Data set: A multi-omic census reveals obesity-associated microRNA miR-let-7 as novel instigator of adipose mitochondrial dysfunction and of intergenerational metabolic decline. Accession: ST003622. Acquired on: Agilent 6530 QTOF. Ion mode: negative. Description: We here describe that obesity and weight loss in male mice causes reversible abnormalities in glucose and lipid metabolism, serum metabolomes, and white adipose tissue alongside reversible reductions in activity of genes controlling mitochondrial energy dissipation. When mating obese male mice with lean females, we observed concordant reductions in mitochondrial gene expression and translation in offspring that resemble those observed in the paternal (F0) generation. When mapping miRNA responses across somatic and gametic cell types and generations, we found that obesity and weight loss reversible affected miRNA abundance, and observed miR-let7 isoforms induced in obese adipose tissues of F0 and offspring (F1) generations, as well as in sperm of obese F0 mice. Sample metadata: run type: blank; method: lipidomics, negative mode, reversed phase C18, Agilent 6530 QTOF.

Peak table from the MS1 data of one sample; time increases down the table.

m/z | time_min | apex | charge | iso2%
181.074 | 10.90 | 9.4e2 | - | -
487.307 | 10.91 | 1.4e3 | - | -
990.998 | 10.91 | 9.7e2 | - | -
650.997 | 10.91 | 9.3e2 | - | -
182.992 | 10.92 | 1.3e3 | - | -
363.250 | 10.92 | 1.1e3 | - | -
636.014 | 10.92 | 1.0e3 | - | -
469.285 | 10.92 | 9.4e2 | - | -
340.127 | 10.93 | 1.5e3 | - | -
381.171 | 10.93 | 1.2e3 | - | -
374.032 | 10.93 | 9.9e2 | - | -
234.980 | 10.93 | 9.8e2 | - | -
169.069 | 10.93 | 9.6e2 | - | -
367.001 | 10.94 | 1.4e3 | - | -
157.085 | 10.94 | 1.0e3 | - | -
157.127 | 10.94 | 9.7e2 | - | -
226.983 | 10.95 | 1.3e3 | - | -
489.290 | 10.95 | 1.2e3 | - | -
367.360 | 10.95 | 1.0e3 | - | -
156.030 | 10.95 | 1.0e3 | - | -
908.999 | 10.95 | 9.9e2 | - | -
271.087 | 10.95 | 9.3e2 | - | -
117.055 | 10.95 | 9.2e2 | - | -
581.025 | 10.95 | 1.3e3 | - | -
226.001 | 10.95 | 1.2e3 | - | -
303.003 | 10.95 | 1.2e3 | - | -
96.972 | 10.95 | 1.2e3 | - | -
471.033 | 10.96 | 1.4e3 | - | -
948.984 | 10.96 | 1.1e3 | - | -
101.041 | 10.96 | 9.5e2 | - | -
820.993 | 10.96 | 9.5e2 | - | -
627.217 | 10.96 | 9.3e2 | - | -
383.014 | 10.97 | 1.3e3 | - | -
134.051 | 10.98 | 1.6e3 | - | -
202.041 | 10.98 | 1.3e3 | - | -
241.219 | 10.98 | 1.2e3 | - | -
138.024 | 10.98 | 1.1e3 | - | -
644.971 | 10.98 | 1.1e3 | - | -
195.994 | 10.98 | 9.2e2 | - | -
337.236 | 10.99 | 1.2e3 | - | -
381.230 | 10.99 | 1.0e3 | - | -
379.089 | 10.99 | 1.0e3 | - | -
161.048 | 10.99 | 1.0e3 | - | -
240.985 | 11.00 | 1.7e3 | - | -
155.031 | 11.00 | 1.7e3 | - | -
195.088 | 11.00 | 1.4e3 | - | -
793.001 | 11.00 | 1.1e3 | - | -
171.138 | 11.00 | 9.3e2 | - | -
179.061 | 11.00 | 1.5e3 | - | -
325.187 | 11.00 | 1.1e3 | - | -
203.031 | 11.01 | 1.7e3 | - | -
921.015 | 11.01 | 9.3e2 | - | -
295.228 | 11.01 | 9.3e2 | - | -
739.018 | 11.01 | 9.1e2 | - | -
650.990 | 11.02 | 1.1e3 | - | -
611.020 | 11.02 | 1.0e3 | - | -
1012.975 | 11.02 | 9.4e2 | - | -
239.000 | 11.03 | 1.7e3 | - | -
301.010 | 11.03 | 1.5e3 | - | -
337.232 | 11.03 | 1.2e3 | - | -
202.046 | 11.03 | 1.1e3 | - | -
430.973 | 11.03 | 9.4e2 | - | -
159.114 | 11.04 | 1.5e3 | - | -
274.967 | 11.04 | 1.4e3 | - | -
171.097 | 11.04 | 1.2e3 | - | -
156.030 | 11.04 | 1.1e3 | - | -
363.139 | 11.04 | 1.1e3 | - | -
469.270 | 11.04 | 1.1e3 | - | -
711.016 | 11.04 | 9.6e2 | - | -
469.212 | 11.05 | 1.5e3 | - | -
467.307 | 11.05 | 1.4e3 | - | -
142.119 | 11.05 | 1.3e3 | - | -
483.141 | 11.05 | 1.0e3 | - | -
374.031 | 11.05 | 9.6e2 | - | -
472.009 | 11.05 | 1.6e3 | - | -
221.006 | 11.05 | 1.3e3 | - | -
303.004 | 11.05 | 1.2e3 | - | -
848.986 | 11.05 | 1.2e3 | - | -
157.088 | 11.05 | 1.1e3 | - | -
974.924 | 11.05 | 1.0e3 | - | -
657.019 | 11.05 | 9.6e2 | - | -
636.021 | 11.05 | 9.5e2 | - | -
594.978 | 11.05 | 9.2e2 | - | -
441.257 | 11.05 | 9.1e2 | - | -
581.034 | 11.06 | 1.5e3 | - | -
282.979 | 11.06 | 1.5e3 | - | -
529.016 | 11.06 | 1.3e3 | - | -
745.017 | 11.06 | 1.1e3 | - | -
732.989 | 11.06 | 9.3e2 | - | -
421.162 | 11.07 | 1.7e3 | - | -
146.974 | 11.07 | 1.2e3 | - | -
157.126 | 11.07 | 1.2e3 | - | -
493.026 | 11.07 | 9.8e2 | - | -
528.451 | 11.07 | 9.5e2 | - | -
359.187 | 11.08 | 1.0e3 | - | -
505.119 | 11.08 | 9.6e2 | - | -
171.102 | 11.09 | 1.3e3 | - | -
397.229 | 11.09 | 1.1e3 | - | -
157.123 | 11.09 | 1.1e3 | - | -
554.015 | 11.09 | 1.0e3 | - | -
